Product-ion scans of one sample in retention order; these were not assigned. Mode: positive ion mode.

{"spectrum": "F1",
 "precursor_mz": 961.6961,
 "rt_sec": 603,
 "peakList": {"305.2479": 2,"306.2488": 1,"307.2612": 4,"308.2669": 2,"309.2776": 3,"310.2819": 2,"311.2869": 1,"957.7481": 1,"958.7406": 1,"959.7135": 6,"961.6959": 100}}

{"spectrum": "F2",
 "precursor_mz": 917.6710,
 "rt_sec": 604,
 "peakList": {"307.2625": 5,"308.2669": 4,"309.2704": 1,"915.6636": 1,"917.6681": 100}}

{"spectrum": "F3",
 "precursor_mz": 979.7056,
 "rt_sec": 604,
 "peakList": {"277.2206": 5,"283.2637": 9,"284.2626": 6,"289.2586": 4,"305.2443": 23,"306.2544": 5,"307.2670": 8,"309.2760": 37,"311.2849": 6,"639.5135": 6,"917.6697": 14,"918.6610": 10,"977.5338": 6,"977.6679": 100,"979.7043": 75}}

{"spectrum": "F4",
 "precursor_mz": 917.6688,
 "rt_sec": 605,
 "peakList": {"307.2621": 4,"308.2664": 4,"309.2699": 1,"917.6690": 100}}

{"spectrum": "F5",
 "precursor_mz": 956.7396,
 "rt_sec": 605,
 "peakList": {"305.2466": 71,"306.2503": 14,"307.2620": 16,"309.2780": 100,"310.2825": 21,"956.7394": 9}}

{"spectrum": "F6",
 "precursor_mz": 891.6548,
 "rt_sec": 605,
 "peakList": {"121.1039": 1,"163.1519": 1,"283.2637": 4,"284.2652": 3,"305.2495": 2,"306.2458": 1,"307.2607": 4,"308.2660": 1,"309.2775": 1,"310.2939": 1,"607.3833": 1,"891.6526": 100}}

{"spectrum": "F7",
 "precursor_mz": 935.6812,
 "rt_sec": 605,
 "peakList": {"121.0964": 1,"135.1146": 2,"149.1316": 1,"175.1437": 1,"199.1321": 1,"221.1504": 1,"283.2631": 6,"284.2672": 5,"292.1984": 1,"305.2463": 13,"306.2512": 2,"307.2577": 7,"309.2775": 15,"310.2815": 1,"319.2157": 1,"325.2657": 2,"335.2864": 1,"639.5070": 1,"655.4629": 1,"683.0668": 1,"933.6401": 19,"935.6780": 100}}

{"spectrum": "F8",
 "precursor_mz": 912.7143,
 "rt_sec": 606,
 "peakList": {"305.2469": 66,"306.2525": 15,"307.2631": 55,"308.2644": 11,"309.2786": 100,"310.2816": 22,"912.7157": 6}}

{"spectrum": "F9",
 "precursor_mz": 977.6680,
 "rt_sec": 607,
 "peakList": {"117.0995": 5,"164.0767": 6,"283.2625": 27,"284.2670": 8,"295.2234": 5,"305.2425": 14,"307.2661": 5,"309.2754": 9,"310.2707": 8,"311.2938": 10,"312.3015": 6,"323.2579": 5,"385.1599": 6,"397.1458": 5,"639.4965": 7,"917.6649": 48,"918.6732": 12,"973.7244": 19,"974.6527": 6,"974.7130": 7,"975.6995": 14,"977.6676": 100}}

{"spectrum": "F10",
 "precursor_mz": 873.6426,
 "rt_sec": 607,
 "peakList": {"307.2632": 2,"308.2640": 2,"309.2737": 1,"873.6423": 100}}

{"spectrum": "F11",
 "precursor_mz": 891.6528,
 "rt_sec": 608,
 "peakList": {"183.1370": 1,"283.2624": 5,"284.2659": 2,"284.9050": 1,"293.0436": 1,"305.2478": 6,"306.2530": 1,"307.2607": 2,"309.2422": 2,"309.2794": 9,"310.2821": 1,"325.2717": 1,"359.0748": 1,"423.4064": 1,"670.4919": 1,"724.5508": 1,"805.5676": 1,"887.6710": 2,"887.7461": 1,"888.6672": 1,"889.6246": 6,"891.6534": 100}}

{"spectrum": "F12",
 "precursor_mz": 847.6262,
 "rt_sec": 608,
 "peakList": {"132.1026": 1,"176.0684": 1,"247.2433": 1,"283.2617": 2,"284.2651": 1,"285.2733": 1,"305.2424": 1,"306.2527": 1,"307.2647": 5,"329.2109": 1,"465.2247": 1,"483.3637": 1,"647.0254": 1,"791.6025": 1,"843.6413": 1,"845.4949": 2,"845.6013": 1,"847.6251": 100}}

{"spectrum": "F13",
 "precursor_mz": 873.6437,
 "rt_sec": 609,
 "peakList": {"307.2601": 1,"308.2644": 1,"309.2746": 1,"873.6435": 100}}

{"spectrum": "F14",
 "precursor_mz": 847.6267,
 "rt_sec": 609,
 "peakList": {"121.1011": 1,"128.0747": 1,"160.9970": 1,"173.0224": 1,"283.2684": 1,"284.2649": 2,"305.2497": 2,"307.2577": 3,"308.2755": 1,"309.2813": 1,"353.2272": 1,"447.2378": 1,"476.2036": 1,"733.3613": 1,"734.3707": 1,"791.6152": 1,"792.6185": 1,"843.6555": 2,"844.6501": 1,"845.4964": 2,"845.6164": 2,"847.6280": 100}}

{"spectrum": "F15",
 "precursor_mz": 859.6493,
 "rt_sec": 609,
 "peakList": {"179.1132": 1,"181.0844": 1,"247.1650": 1,"251.0813": 1,"252.1189": 1,"309.2707": 2,"342.2324": 1,"375.1394": 1,"423.4224": 2,"424.3456": 1,"424.3852": 1,"424.4253": 3,"425.4251": 1,"469.1977": 1,"516.2551": 1,"555.5089": 1,"607.4512": 1,"793.5770": 2,"794.6026": 1,"857.5804": 1,"857.6133": 1,"859.6495": 100}}

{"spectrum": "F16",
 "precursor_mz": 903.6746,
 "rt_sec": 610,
 "peakList": {"132.1064": 5,"141.1288": 5,"181.0871": 5,"183.1047": 4,"199.1227": 5,"207.0135": 4,"221.1158": 4,"223.0961": 4,"267.1376": 4,"317.0797": 4,"325.1706": 4,"351.1866": 5,"396.9700": 4,"423.4224": 4,"441.3259": 4,"474.9371": 4,"571.4998": 5,"649.3462": 4,"729.3840": 4,"848.6361": 4,"901.6277": 12,"903.6757": 100}}

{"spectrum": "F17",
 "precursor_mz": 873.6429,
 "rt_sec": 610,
 "peakList": {"305.2460": 1,"306.2510": 1,"309.2759": 1,"310.2821": 1,"873.6431": 100}}

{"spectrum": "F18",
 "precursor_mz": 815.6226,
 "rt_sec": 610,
 "peakList": {"195.0007": 1,"197.0756": 1,"226.0004": 1,"231.2066": 1,"245.1405": 1,"337.3043": 1,"353.1928": 1,"375.2349": 1,"413.1382": 1,"419.2360": 1,"420.2204": 1,"423.4188": 2,"423.6888": 1,"424.4238": 3,"425.4276": 2,"427.4551": 1,"427.8625": 1,"471.2192": 1,"555.0352": 1,"587.5742": 1,"813.6135": 1,"815.6223": 100}}

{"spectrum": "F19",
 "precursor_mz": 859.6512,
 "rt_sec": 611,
 "peakList": {"109.0628": 2,"137.0818": 2,"194.0967": 2,"201.0526": 2,"213.0319": 2,"277.2003": 2,"280.1250": 2,"287.1400": 2,"291.2448": 2,"321.1477": 2,"415.1588": 2,"423.4113": 2,"424.4106": 3,"425.2189": 2,"571.3852": 2,"635.4722": 2,"689.5125": 2,"793.5780": 3,"799.9972": 2,"857.2048": 2,"857.6108": 5,"859.6463": 100}}

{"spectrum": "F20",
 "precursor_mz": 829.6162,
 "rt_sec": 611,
 "peakList": {"307.2591": 1,"309.2729": 1,"771.6010": 1,"827.6057": 1,"829.6161": 100}}

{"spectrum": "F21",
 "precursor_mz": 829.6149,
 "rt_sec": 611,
 "peakList": {"307.2636": 1,"308.2635": 1,"309.2793": 1,"829.6155": 100}}

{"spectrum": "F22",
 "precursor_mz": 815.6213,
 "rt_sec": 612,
 "peakList": {"123.0445": 2,"140.0645": 1,"153.1420": 2,"177.0049": 2,"177.0898": 1,"191.0326": 1,"195.0051": 2,"195.1414": 2,"197.0462": 1,"211.0976": 2,"229.1026": 3,"237.0871": 2,"335.2081": 2,"423.4059": 3,"536.3658": 2,"543.3152": 1,"585.4921": 1,"607.3721": 1,"685.4299": 2,"798.6476": 2,"813.5771": 2,"815.6188": 100}}

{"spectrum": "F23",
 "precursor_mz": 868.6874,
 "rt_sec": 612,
 "peakList": {"305.2472": 64,"306.2495": 14,"307.2628": 22,"309.2780": 100,"310.2797": 18,"868.6789": 5}}

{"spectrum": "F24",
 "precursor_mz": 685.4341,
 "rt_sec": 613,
 "peakList": {"683.5410": 6,"685.4342": 100}}

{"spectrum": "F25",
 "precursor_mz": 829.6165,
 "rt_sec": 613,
 "peakList": {"124.0901": 1,"165.1131": 2,"166.0982": 1,"305.2505": 1,"307.2672": 1,"309.2784": 2,"310.2837": 1,"467.3397": 1,"595.5430": 1,"685.4210": 1,"829.6185": 100}}

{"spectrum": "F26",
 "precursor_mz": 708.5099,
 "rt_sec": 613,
 "peakList": {"439.2018": 19,"440.2057": 5,"495.2638": 99,"496.2666": 34,"497.2690": 5,"551.3268": 100,"552.3291": 36,"553.3313": 6,"607.3883": 76,"608.3930": 30,"609.3962": 7,"663.4518": 36,"664.4551": 21,"665.4615": 4}}

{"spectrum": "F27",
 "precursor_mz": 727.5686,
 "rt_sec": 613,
 "peakList": {"685.4338": 100,"686.4373": 44,"687.4409": 11,"727.5665": 14}}

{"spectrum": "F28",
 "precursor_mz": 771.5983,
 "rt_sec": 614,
 "peakList": {"109.0748": 10,"110.0723": 23,"135.0922": 4,"193.0822": 4,"193.1079": 4,"195.0006": 3,"227.0846": 4,"269.2219": 4,"307.2649": 5,"335.1042": 4,"383.1894": 4,"424.4251": 5,"495.2756": 5,"551.2910": 4,"551.3293": 3,"569.4091": 4,"668.3122": 4,"685.4344": 19,"686.4355": 6,"687.4384": 4,"768.4928": 4,"771.5963": 100}}

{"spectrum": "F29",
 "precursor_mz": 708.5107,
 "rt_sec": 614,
 "peakList": {"439.2016": 18,"440.2085": 4,"495.2645": 100,"496.2683": 29,"497.2707": 5,"551.3272": 96,"552.3309": 35,"553.3359": 7,"607.3901": 76,"608.3936": 31,"609.3951": 7,"663.4528": 36,"664.4574": 17,"665.4598": 4}}

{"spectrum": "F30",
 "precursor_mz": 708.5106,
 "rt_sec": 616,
 "peakList": {"439.2043": 18,"440.2068": 6,"495.2650": 91,"496.2685": 32,"551.3279": 100,"552.3304": 33,"553.3307": 6,"607.3903": 75,"608.3928": 29,"609.3976": 7,"663.4529": 43,"664.4565": 18}}

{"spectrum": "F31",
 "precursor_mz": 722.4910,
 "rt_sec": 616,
 "peakList": {"439.2008": 8,"495.2647": 39,"496.2693": 11,"551.3267": 41,"552.3314": 14,"607.3880": 26,"608.3942": 11,"663.4526": 13,"664.4547": 5,"685.4344": 100,"686.4360": 5}}

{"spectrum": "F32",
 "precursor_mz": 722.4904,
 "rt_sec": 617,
 "peakList": {"439.2025": 5,"495.2644": 34,"496.2714": 10,"551.3275": 33,"552.3327": 9,"607.3885": 24,"608.3945": 9,"663.4506": 9,"664.4569": 4,"685.4341": 100,"686.4390": 5}}

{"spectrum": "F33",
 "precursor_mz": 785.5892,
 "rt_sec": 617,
 "peakList": {"123.0938": 2,"124.0881": 20,"125.0864": 3,"195.0038": 1,"309.1907": 1,"309.2740": 3,"310.2847": 3,"311.2871": 1,"495.2691": 3,"496.2547": 1,"551.3271": 3,"783.5900": 1,"785.5892": 100}}

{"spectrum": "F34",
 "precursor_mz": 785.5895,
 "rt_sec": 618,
 "peakList": {"123.0959": 1,"124.0872": 8,"125.0857": 1,"195.0055": 1,"309.1246": 1,"309.2794": 2,"310.2863": 1,"495.2754": 1,"551.3264": 1,"607.3809": 1,"664.4465": 1,"785.5890": 100}}

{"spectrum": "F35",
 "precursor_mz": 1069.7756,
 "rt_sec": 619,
 "peakList": {"97.0698": 2,"138.1041": 1,"159.8837": 2,"251.1169": 1,"256.9753": 1,"271.1122": 1,"283.2640": 14,"284.2666": 8,"305.2414": 1,"307.2599": 13,"308.2696": 5,"309.1894": 1,"309.2801": 5,"310.2827": 1,"334.2699": 1,"407.2024": 1,"453.9564": 1,"495.2648": 1,"685.4425": 2,"686.4382": 1,"1065.8308": 1,"1069.7740": 100}}

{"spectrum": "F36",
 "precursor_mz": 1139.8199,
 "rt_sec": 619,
 "peakList": {"123.1211": 2,"150.0321": 2,"163.1043": 2,"230.9748": 2,"238.1171": 2,"261.0715": 2,"265.2426": 2,"267.1214": 2,"273.2693": 2,"307.2596": 11,"308.2690": 3,"309.2764": 23,"310.2828": 6,"567.0249": 2,"685.4282": 2,"686.4498": 2,"1069.7368": 2,"1135.8459": 2,"1139.8180": 100}}

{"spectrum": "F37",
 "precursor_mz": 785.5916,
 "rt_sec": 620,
 "peakList": {"95.0916": 1,"124.0886": 15,"125.0790": 3,"179.1395": 1,"241.0678": 1,"253.0833": 1,"309.2743": 2,"321.1653": 1,"391.2137": 1,"433.1325": 1,"495.2652": 1,"496.2777": 1,"551.3297": 1,"555.2375": 1,"590.2852": 1,"783.1791": 1,"785.5905": 100}}

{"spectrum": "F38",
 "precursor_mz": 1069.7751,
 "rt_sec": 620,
 "peakList": {"121.1002": 4,"136.9330": 3,"141.1248": 3,"216.1075": 3,"239.1220": 3,"261.1505": 4,"264.8153": 3,"281.0901": 3,"283.2618": 19,"284.2678": 6,"295.1041": 3,"307.2607": 17,"308.2657": 12,"309.2784": 8,"351.2564": 3,"373.0788": 3,"405.3288": 3,"407.2142": 3,"409.2163": 3,"450.7863": 3,"759.9033": 3,"1069.7799": 100}}

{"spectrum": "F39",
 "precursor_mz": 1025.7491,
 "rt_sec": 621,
 "peakList": {"281.2491": 3,"282.2398": 1,"283.2639": 9,"284.2661": 4,"285.2643": 1,"307.2628": 6,"308.2607": 3,"309.2809": 6,"310.2786": 2,"361.1177": 1,"365.1978": 2,"367.1964": 1,"396.3257": 1,"685.4304": 1,"1021.7449": 1,"1021.8032": 1,"1022.7338": 1,"1022.7943": 2,"1023.5961": 1,"1023.7275": 1,"1023.7728": 1,"1025.7484": 100}}

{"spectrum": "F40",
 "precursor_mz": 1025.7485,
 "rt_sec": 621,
 "peakList": {"99.0417": 1,"281.2445": 1,"282.2505": 1,"283.2636": 10,"284.2659": 5,"285.2675": 2,"289.2493": 1,"307.2633": 8,"308.2663": 6,"309.2761": 2,"310.2817": 1,"1021.8022": 1,"1023.7133": 1,"1025.7478": 100}}

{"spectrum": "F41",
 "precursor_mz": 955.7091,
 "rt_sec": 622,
 "peakList": {"95.0849": 5,"132.9911": 5,"149.1358": 5,"221.1382": 6,"255.0785": 6,"255.2362": 6,"281.2446": 5,"297.2977": 5,"305.2489": 7,"306.2386": 5,"309.2856": 17,"310.2737": 10,"311.3006": 6,"313.1339": 5,"339.0448": 7,"367.1864": 9,"614.0021": 6,"648.4766": 5,"841.5703": 5,"952.6669": 5,"953.6693": 8,"955.7033": 100}}

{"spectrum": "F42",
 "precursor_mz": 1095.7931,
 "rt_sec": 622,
 "peakList": {"307.2623": 9,"308.2654": 4,"309.2785": 9,"310.2822": 6,"311.2836": 1,"351.2897": 1,"1025.7643": 1,"1095.7922": 100}}

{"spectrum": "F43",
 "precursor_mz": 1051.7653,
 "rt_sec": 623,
 "peakList": {"307.2618": 6,"308.2718": 3,"309.2780": 8,"310.2822": 5,"311.2874": 1,"1048.8121": 1,"1049.7502": 1,"1051.7651": 100}}

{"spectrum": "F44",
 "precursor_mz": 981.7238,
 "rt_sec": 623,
 "peakList": {"277.2165": 1,"281.2481": 4,"282.2520": 2,"283.2626": 5,"284.2673": 3,"295.2399": 1,"307.2578": 4,"308.2677": 3,"309.2823": 3,"310.2850": 2,"319.1208": 1,"353.3065": 1,"385.2200": 1,"559.5290": 1,"663.4644": 1,"700.4683": 1,"977.6716": 1,"977.7694": 1,"978.7179": 1,"978.7604": 1,"979.7095": 1,"981.7230": 100}}

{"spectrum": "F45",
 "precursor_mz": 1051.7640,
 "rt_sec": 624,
 "peakList": {"307.2622": 5,"308.2658": 3,"309.2775": 6,"310.2818": 3,"311.2851": 1,"1047.8132": 1,"1048.8202": 1,"1051.7642": 100}}

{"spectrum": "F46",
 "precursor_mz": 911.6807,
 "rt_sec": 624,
 "peakList": {"124.0873": 5,"134.0894": 1,"206.1385": 1,"247.1746": 2,"255.2205": 2,"256.2312": 2,"282.2477": 2,"283.2617": 3,"288.0560": 1,"305.2542": 3,"309.2759": 8,"310.2820": 3,"311.2836": 2,"334.2732": 1,"547.2609": 2,"560.4625": 1,"560.5026": 1,"655.4523": 2,"685.4379": 2,"698.3749": 1,"909.6589": 3,"911.6796": 100}}

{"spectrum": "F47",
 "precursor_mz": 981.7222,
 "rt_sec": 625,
 "peakList": {"283.2612": 8,"284.2675": 3,"285.2722": 1,"307.2629": 5,"308.2692": 3,"309.2740": 1,"310.2794": 1,"559.5148": 1,"977.7785": 1,"978.7910": 1,"979.6931": 1,"981.7242": 100}}

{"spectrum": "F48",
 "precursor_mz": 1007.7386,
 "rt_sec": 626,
 "peakList": {"283.2609": 1,"307.2626": 5,"308.2654": 4,"309.2768": 6,"310.2817": 4,"1003.7840": 1,"1004.7891": 1,"1005.7303": 1,"1007.7373": 100}}

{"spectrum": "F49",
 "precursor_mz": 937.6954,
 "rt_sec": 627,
 "peakList": {"177.1158": 1,"281.2459": 1,"282.2499": 1,"283.2637": 6,"284.2680": 2,"285.2682": 1,"307.2625": 4,"308.2632": 2,"309.2771": 1,"937.6951": 100}}

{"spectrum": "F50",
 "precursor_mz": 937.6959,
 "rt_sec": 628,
 "peakList": {"283.2634": 5,"284.2660": 2,"307.2623": 3,"308.2645": 2,"309.2720": 1,"611.5530": 1,"937.6954": 100}}

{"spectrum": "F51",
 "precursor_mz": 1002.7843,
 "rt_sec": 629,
 "peakList": {"307.2627": 84,"308.2658": 19,"309.2779": 100,"310.2820": 21,"1002.7854": 8}}

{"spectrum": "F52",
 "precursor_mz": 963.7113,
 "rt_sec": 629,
 "peakList": {"307.2618": 3,"308.2675": 2,"309.2771": 4,"310.2811": 2,"960.7609": 1,"963.7111": 100}}

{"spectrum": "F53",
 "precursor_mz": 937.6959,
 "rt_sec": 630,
 "peakList": {"281.2478": 1,"283.2635": 4,"284.2654": 3,"307.2627": 5,"308.2667": 3,"309.2801": 3,"310.2824": 1,"611.5518": 2,"612.5508": 1,"653.4269": 1,"654.4344": 1,"933.7404": 1,"935.6812": 1,"937.6964": 100}}

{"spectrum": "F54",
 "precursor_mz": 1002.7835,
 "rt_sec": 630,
 "peakList": {"307.2621": 73,"308.2652": 20,"309.2782": 100,"310.2798": 19,"353.3040": 4,"1002.7742": 5}}

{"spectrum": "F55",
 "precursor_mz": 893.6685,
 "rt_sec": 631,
 "peakList": {"283.2601": 2,"284.2636": 1,"307.2593": 2,"308.2658": 2,"611.5463": 1,"893.6685": 100}}

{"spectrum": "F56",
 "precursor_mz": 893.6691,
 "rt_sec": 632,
 "peakList": {"283.2623": 2,"284.2651": 2,"285.2675": 1,"307.2622": 2,"308.2641": 2,"611.5363": 1,"612.5500": 1,"893.6689": 100}}

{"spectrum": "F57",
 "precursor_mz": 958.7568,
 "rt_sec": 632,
 "peakList": {"307.2626": 83,"308.2646": 16,"309.2780": 100,"310.2813": 18,"958.7596": 8}}

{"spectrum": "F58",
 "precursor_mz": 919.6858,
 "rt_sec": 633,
 "peakList": {"307.2620": 3,"308.2660": 2,"309.2761": 3,"310.2796": 2,"311.2845": 1,"916.7311": 1,"917.6746": 1,"919.6839": 100}}

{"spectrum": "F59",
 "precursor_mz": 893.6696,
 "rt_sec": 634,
 "peakList": {"283.2603": 3,"284.2649": 2,"285.2705": 1,"307.2634": 4,"308.2678": 1,"309.2749": 2,"609.4027": 2,"610.4132": 1,"611.5472": 1,"893.6704": 100}}

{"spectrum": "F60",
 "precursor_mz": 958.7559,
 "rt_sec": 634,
 "peakList": {"307.2630": 81,"308.2640": 21,"309.2777": 100,"310.2812": 21,"958.7579": 7}}

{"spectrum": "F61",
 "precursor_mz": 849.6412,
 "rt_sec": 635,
 "peakList": {"283.2635": 1,"284.2659": 1,"307.2631": 1,"308.2677": 1,"565.3796": 1,"566.3667": 1,"611.5574": 1,"847.6105": 1,"849.6420": 100}}

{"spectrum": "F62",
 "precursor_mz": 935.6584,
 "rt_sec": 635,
 "peakList": {"156.9829": 1,"184.8909": 1,"205.0462": 1,"211.0981": 1,"219.1373": 1,"239.0974": 1,"248.9937": 1,"283.2611": 4,"307.2660": 2,"308.2559": 1,"309.2824": 1,"315.0354": 1,"335.2903": 1,"611.5524": 1,"641.4990": 1,"654.4357": 1,"849.6702": 1,"865.6245": 2,"865.6665": 1,"866.6395": 1,"933.5870": 1,"935.6587": 100}}

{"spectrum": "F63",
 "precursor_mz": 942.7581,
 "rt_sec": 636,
 "peakList": {"289.2522": 6,"307.2181": 5,"307.2628": 67,"308.2665": 13,"309.2762": 100,"310.2826": 13,"335.2926": 6,"611.5474": 5,"938.6703": 6,"939.6986": 14,"940.6971": 9,"942.7635": 31}}

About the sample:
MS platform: maXis
Study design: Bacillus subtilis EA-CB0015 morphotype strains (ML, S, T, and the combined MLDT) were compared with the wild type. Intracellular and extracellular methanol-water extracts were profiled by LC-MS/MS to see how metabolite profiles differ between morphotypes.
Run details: run type: blank
Data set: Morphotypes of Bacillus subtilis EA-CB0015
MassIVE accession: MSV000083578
